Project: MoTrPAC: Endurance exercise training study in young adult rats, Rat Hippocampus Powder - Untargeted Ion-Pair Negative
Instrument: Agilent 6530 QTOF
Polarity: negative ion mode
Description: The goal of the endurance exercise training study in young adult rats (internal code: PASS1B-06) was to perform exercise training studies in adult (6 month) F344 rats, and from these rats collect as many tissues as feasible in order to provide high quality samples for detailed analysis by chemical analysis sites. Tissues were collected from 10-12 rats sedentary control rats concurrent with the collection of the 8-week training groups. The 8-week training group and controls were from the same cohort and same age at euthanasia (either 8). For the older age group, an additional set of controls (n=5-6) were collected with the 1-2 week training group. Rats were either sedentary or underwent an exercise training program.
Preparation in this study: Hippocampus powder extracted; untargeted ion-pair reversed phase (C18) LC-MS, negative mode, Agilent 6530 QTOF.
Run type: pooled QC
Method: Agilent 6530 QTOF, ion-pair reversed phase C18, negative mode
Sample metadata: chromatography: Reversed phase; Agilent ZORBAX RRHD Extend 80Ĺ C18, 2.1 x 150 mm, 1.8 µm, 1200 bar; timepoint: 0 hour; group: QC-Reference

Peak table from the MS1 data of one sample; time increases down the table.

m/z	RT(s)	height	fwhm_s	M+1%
522.971	442	1.6e3	13	-
482.979	442	1.3e3	12	-
346.297	442	9.2e2	11	-
674.951	442	7.4e2	8	-
100.934	443	1.2e3	53	-
744.990	443	9.1e2	7	-
640.955	443	7.2e2	15	-
604.977	444	1.7e3	4	-
698.936	444	8.9e2	9	-
540.971	445	1.3e3	27	-
686.974	445	1.2e3	7	-
616.927	445	1.1e3	14	-
722.950	445	1.0e3	21	-
664.964	445	9.4e2	13	63
746.965	445	9.0e2	12	-
424.001	445	7.3e2	9	-
562.988	446	1.8e3	28	-
662.990	446	1.6e3	31	-
614.997	447	1.2e3	21	-
548.990	448	1.7e3	13	-
440.970	448	7.5e2	23	-
491.006	449	1.0e3	14	-
572.989	449	9.8e2	22	-
672.971	449	8.4e2	15	-
474.969	449	8.4e2	16	-
692.956	449	7.6e2	11	-
730.974	449	7.5e2	10	-
696.999	449	7.2e2	8	-
604.970	450	1.4e3	12	-
534.996	450	1.3e3	6	-
542.972	450	1.2e3	8	-
134.895	450	1.2e3	9	-
526.979	450	1.2e3	20	-
1024.010	450	1.1e3	7	-
450.990	450	9.2e2	16	-
606.988	450	9.0e2	11	-
610.968	450	8.3e2	9	-
171.987	451	2.1e3	7	-
87.009	451	1.2e3	11	-
630.992	451	1.2e3	7	-
213.002	451	1.0e3	4	-
424.997	451	9.9e2	6	-
141.017	451	9.9e2	22	-
750.935	451	7.6e2	8	-
589.007	451	7.5e2	5	-
187.981	452	2.6e3	5	-
103.004	452	1.3e3	8	-
494.981	452	1.1e3	6	-
518.951	452	1.0e3	34	-
513.021	452	9.1e2	8	-
459.010	452	7.9e2	8	-
652.971	452	7.5e2	10	-
415.020	452	7.4e2	6	-
132.924	453	1.9e3	33	-
497.020	453	1.7e3	5	-
490.998	453	1.4e3	16	-
507.002	453	1.2e3	13	-
724.954	453	1.1e3	14	-
566.975	453	9.0e2	6	-
432.112	453	8.7e2	17	-
684.977	453	8.6e2	10	-
774.949	453	7.8e2	9	-
616.966	454	7.5e2	7	-
532.996	455	1.3e3	18	-
780.957	455	8.5e2	23	-
429.013	455	7.7e2	15	-
738.977	455	7.6e2	16	-
472.146	456	1.3e3	14	-
716.938	456	7.9e2	20	-
732.969	457	9.9e2	15	-
792.991	457	8.6e2	8	-
708.942	457	8.4e2	8	-
592.944	458	1.1e3	10	-
632.959	458	9.6e2	9	-
682.955	458	9.4e2	18	-
346.296	458	8.8e2	21	-
623.976	458	8.7e2	5	-
698.975	458	8.0e2	10	-
752.988	458	7.9e2	11	-
593.021	459	1.6e3	14	-
372.171	459	1.4e3	17	-
722.955	459	1.3e3	12	-
482.985	459	1.3e3	14	-
648.974	459	7.6e2	21	-
576.939	459	7.4e2	11	-
442.966	459	7.4e2	17	-
556.970	460	1.6e3	35	-
536.176	460	1.6e3	16	-
131.945	460	1.4e3	21	-
497.004	460	1.2e3	9	-
440.968	460	1.1e3	8	-
746.956	460	1.0e3	10	-
554.147	460	9.0e2	16	-
616.918	460	8.9e2	13	-
627.014	460	8.6e2	19	-
629.993	460	7.6e2	15	-
475.123	460	7.4e2	18	-
476.143	460	7.4e2	16	-
511.017	461	2.1e3	21	-
460.190	461	1.7e3	10	-
214.181	461	1.7e3	10	-
545.013	461	1.7e3	16	-
143.992	461	1.4e3	14	-
378.187	461	1.2e3	14	-
340.995	461	7.8e2	14	-
846.937	461	7.6e2	9	-
870.956	461	7.5e2	9	-
624.937	461	7.3e2	9	-
580.987	462	2.4e3	28	25
622.979	462	1.7e3	9	-
546.990	462	1.7e3	15	-
296.183	462	1.5e3	8	-
578.166	462	1.4e3	14	-
710.995	462	1.4e3	14	-
305.024	462	1.1e3	15	-
390.143	462	1.1e3	25	-
706.952	462	9.5e2	7	-
675.019	462	9.2e2	15	-
670.991	462	8.8e2	9	-
464.992	462	8.4e2	8	-
740.940	462	7.9e2	12	-
514.120	462	7.7e2	14	-
804.956	462	7.7e2	8	-
463.012	463	2.9e3	18	-
622.973	463	2.3e3	25	-
1051.947	463	2.3e3	54	-
454.174	463	2.1e3	17	-
480.987	463	2.0e3	18	-
660.169	463	1.4e3	12	-
664.960	463	1.4e3	13	-
540.973	463	1.3e3	14	-
793.001	463	8.8e2	10	-
616.951	463	8.4e2	6	-
467.024	463	7.8e2	12	-
728.965	463	7.5e2	20	-
595.992	463	7.4e2	9	-
469.028	464	2.3e3	16	-
680.963	464	1.8e3	16	-
604.976	464	1.7e3	16	36
516.955	464	1.4e3	15	-
496.163	464	1.2e3	11	-
507.977	464	1.2e3	15	-
549.022	464	1.0e3	15	-
387.026	464	1.0e3	15	-
638.971	464	1.0e3	7	-
582.974	464	8.2e2	5	-
558.959	464	7.8e2	8	-
669.005	465	2.1e3	15	-
628.991	465	1.9e3	13	-
588.008	465	1.5e3	15	-
704.975	465	1.4e3	14	-
618.178	465	1.1e3	11	-
296.186	465	1.1e3	12	-
551.031	465	1.0e3	27	-
686.975	466	1.2e3	6	-
381.010	466	1.2e3	15	-
607.948	466	7.3e2	8	-
425.973	467	8.8e2	11	-
182.880	469	1.5e3	7	-
115.921	471	2.6e3	10	-
168.912	471	1.9e3	7	-
428.971	471	1.2e3	6	-
188.897	472	1.5e3	5	-
323.029	473	1.3e3	6	-
993.082	473	1.2e3	6	44
1015.067	473	1.1e3	5	-
509.018	473	7.9e2	15	-
691.027	473	7.3e2	5	-
167.932	474	2.3e3	10	-
754.025	474	1.5e3	7	-
971.101	474	9.3e2	6	-
420.999	474	8.3e2	16	-
408.005	475	9.1e2	14	-
345.013	475	8.4e2	7	-
465.988	479	1.1e3	14	-
686.086	480	1.2e3	7	-
671.075	481	1.6e3	6	-
817.055	481	8.3e2	10	-
710.098	482	2.4e3	5	35
347.040	482	9.1e2	13	-
832.069	482	8.6e2	6	-
480.984	482	7.2e2	31	-
725.106	483	1.6e3	8	-
732.080	483	1.2e3	7	36
708.069	483	7.5e2	5	-
362.051	484	1.1e3	9	-
747.091	485	9.0e2	8	-
589.979	490	1.2e3	20	-
161.914	491	9.5e2	4	-
225.927	500	8.5e2	5	-
130.945	503	2.3e3	35	-
116.929	503	1.4e3	11	-
358.198	503	7.5e2	8	-
243.900	504	7.8e2	17	-
115.921	505	8.0e2	52	-
469.030	506	7.9e2	7	-
685.967	510	9.0e2	16	-
901.023	510	8.1e2	10	-
1011.311	511	2.3e3	12	-
368.039	511	1.6e3	8	-
461.998	511	1.1e3	8	-
815.090	511	1.1e3	7	-
809.062	511	9.5e2	7	-
775.014	511	8.9e2	4	-
132.923	511	8.8e2	22	-
1097.290	511	7.6e2	11	-
517.014	511	7.5e2	10	-
794.060	512	2.7e3	8	44
504.045	512	2.5e3	9	-
879.037	512	1.8e3	9	-
707.137	512	1.7e3	7	-
835.053	512	1.3e3	9	52
793.043	512	1.3e3	7	-
1182.117	512	1.1e3	8	-
361.075	512	9.5e2	10	-
838.023	512	9.2e2	10	-
1128.108	512	8.7e2	6	-
695.981	512	7.3e2	11	-
813.070	513	2.8e3	8	40
608.030	513	2.6e3	9	28
526.027	513	2.6e3	9	-
1100.114	513	2.6e3	7	54
1106.128	513	2.4e3	7	37
730.120	513	2.3e3	7	-
444.027	513	2.3e3	8	-
1099.163	513	2.3e3	8	-
1096.103	513	2.0e3	5	36
587.149	513	1.7e3	7	39
899.624	513	1.5e3	4	-
617.021	513	1.5e3	12	-
822.061	513	1.4e3	11	52
797.103	513	1.4e3	8	-
1051.946	513	1.3e3	35	-
690.035	513	1.2e3	10	41
815.025	513	1.2e3	8	-
529.002	513	1.2e3	11	-
749.042	513	1.2e3	6	-
453.016	513	1.1e3	10	-
1162.087	513	1.1e3	8	-
1081.142	513	9.7e2	4	-
530.958	513	9.4e2	6	-
1084.651	513	9.4e2	6	-
942.115	513	9.4e2	7	-
218.104	513	8.9e2	4	-
773.054	513	7.8e2	9	-
922.998	513	7.6e2	10	-
546.977	513	7.5e2	8	-
884.286	513	7.2e2	10	71
535.019	514	2.3e3	9	-
819.085	514	2.2e3	8	49
791.086	514	2.0e3	9	39
409.052	514	2.0e3	7	-
1073.154	514	1.9e3	7	33
1191.102	514	1.5e3	8	55
1118.084	514	1.4e3	8	55
586.046	514	1.4e3	8	-
964.019	514	1.3e3	9	-
985.998	514	1.2e3	9	-
1181.264	514	1.1e3	10	-
537.995	514	1.0e3	12	-
589.020	514	9.4e2	10	-
583.226	514	8.8e2	9	-
699.024	514	8.7e2	12	-
992.015	514	8.6e2	9	-
486.097	514	7.6e2	7	-
926.332	514	7.4e2	9	-
696.050	514	7.4e2	9	-
1160.139	514	7.2e2	5	-
816.043	515	2.3e3	8	24
1185.088	515	2.2e3	9	54
970.033	515	2.0e3	11	38
1012.313	515	1.4e3	12	48
1122.090	515	1.2e3	8	41
837.007	515	9.6e2	7	-
464.972	515	8.6e2	4	-
622.970	515	8.3e2	18	-
516.011	516	2.9e3	10	-
611.004	516	1.7e3	8	-
614.047	516	1.6e3	10	-
1096.288	516	1.5e3	13	-
600.987	516	1.4e3	12	-
619.997	516	1.1e3	9	-
507.020	516	9.4e2	9	-
920.027	517	9.1e2	10	52
161.914	517	8.8e2	26	-
613.978	518	7.3e2	10	-
770.943	519	7.7e2	6	-
422.998	522	1.1e3	17	-
507.977	523	9.7e2	5	-
505.000	526	1.3e3	20	-
59.015	529	1.1e3	13	-
755.202	530	1.5e3	9	38
589.978	530	8.8e2	25	-
777.184	531	9.2e2	6	-
469.030	531	8.4e2	22	-
425.972	531	7.4e2	11	-
755.207	532	1.7e3	6	34
401.899	534	1.0e3	8	-
1002.168	541	2.3e3	5	39
762.068	541	1.9e3	14	-
847.046	541	1.9e3	13	41
756.050	541	1.9e3	13	-
940.198	541	1.6e3	8	-
984.162	541	9.9e2	8	-
679.088	541	7.6e2	12	-
844.358	542	2.4e3	11	-
671.075	542	2.0e3	10	-
802.310	542	1.5e3	9	-
950.195	542	1.4e3	7	94
926.003	542	7.3e2	11	-
961.190	543	1.7e3	7	63
939.202	543	1.3e3	7	-
951.694	543	9.7e2	7	-
741.086	543	9.5e2	11	-
731.101	543	9.5e2	13	-
948.182	543	7.9e2	8	-
306.078	543	7.8e2	6	-
667.065	544	2.3e3	10	44
733.051	544	1.8e3	10	-
734.067	544	1.7e3	13	51
978.975	544	1.2e3	6	-
972.678	544	1.1e3	9	97
763.070	544	8.0e2	13	-
739.023	545	9.0e2	8	-
557.147	545	8.7e2	8	-
983.666	545	8.5e2	15	-
482.101	545	7.8e2	6	-
845.361	546	1.4e3	9	-
661.127	546	1.4e3	5	-
1029.223	546	1.0e3	5	-
672.072	546	9.8e2	10	-
1031.218	546	8.8e2	4	-
1166.273	547	2.0e3	6	55
1188.254	547	1.9e3	7	69
753.081	547	1.4e3	12	-
841.028	547	1.0e3	13	-
1007.238	547	8.0e2	6	-
1017.000	547	7.4e2	11	-
826.109	548	1.3e3	7	65
678.092	548	1.0e3	14	-
932.023	548	9.8e2	14	-
839.142	548	8.6e2	6	-
983.169	548	7.8e2	10	-
576.105	549	1.8e3	10	30
625.159	549	9.0e2	6	-
982.017	550	9.7e2	61	-
1038.022	551	1.0e3	4	-
866.145	552	1.5e3	6	47
117.020	552	1.2e3	7	-
844.162	553	1.8e3	6	41
822.181	554	1.5e3	7	45
536.070	554	1.4e3	6	-
821.071	554	1.2e3	9	-
884.135	554	9.6e2	5	-
322.044	554	7.6e2	9	-
862.153	555	2.9e3	6	30
736.094	555	2.3e3	6	36
840.171	555	1.3e3	4	-
730.078	555	9.6e2	6	-
947.129	555	9.3e2	6	-
132.924	555	7.9e2	10	-
998.181	555	7.4e2	6	-
799.089	556	2.1e3	9	-
733.120	556	1.4e3	8	-
906.047	556	1.0e3	8	-
727.103	556	9.4e2	6	-
969.113	556	7.5e2	6	-
809.152	558	8.5e2	4	-
698.117	559	1.3e3	4	-
346.055	560	9.7e2	5	-
756.984	561	2.3e3	10	35
841.962	561	1.4e3	7	-
643.117	561	1.3e3	5	-
839.091	561	1.2e3	8	-
934.092	561	1.1e3	10	-
1177.197	561	1.0e3	7	-
1192.106	561	9.6e2	5	-
685.001	562	1.2e3	6	-
665.991	562	1.1e3	9	-
1191.032	562	9.2e2	7	-
609.011	562	8.6e2	9	-
748.016	562	7.9e2	11	-
798.258	562	7.3e2	7	-
727.981	563	1.5e3	7	-
705.047	563	8.6e2	10	-
750.966	563	8.0e2	11	-
603.002	563	7.7e2	5	-
622.071	564	1.8e3	7	-
705.999	564	1.6e3	7	-
933.068	564	1.6e3	5	-
922.077	564	1.5e3	5	69
799.014	564	1.3e3	9	58
1179.196	564	8.9e2	6	-
1018.043	564	8.1e2	6	-
707.015	565	2.5e3	10	-
726.027	565	2.0e3	8	-
663.015	565	1.7e3	9	-
644.029	565	1.4e3	8	-
953.578	565	1.3e3	5	84
797.242	565	9.6e2	9	-
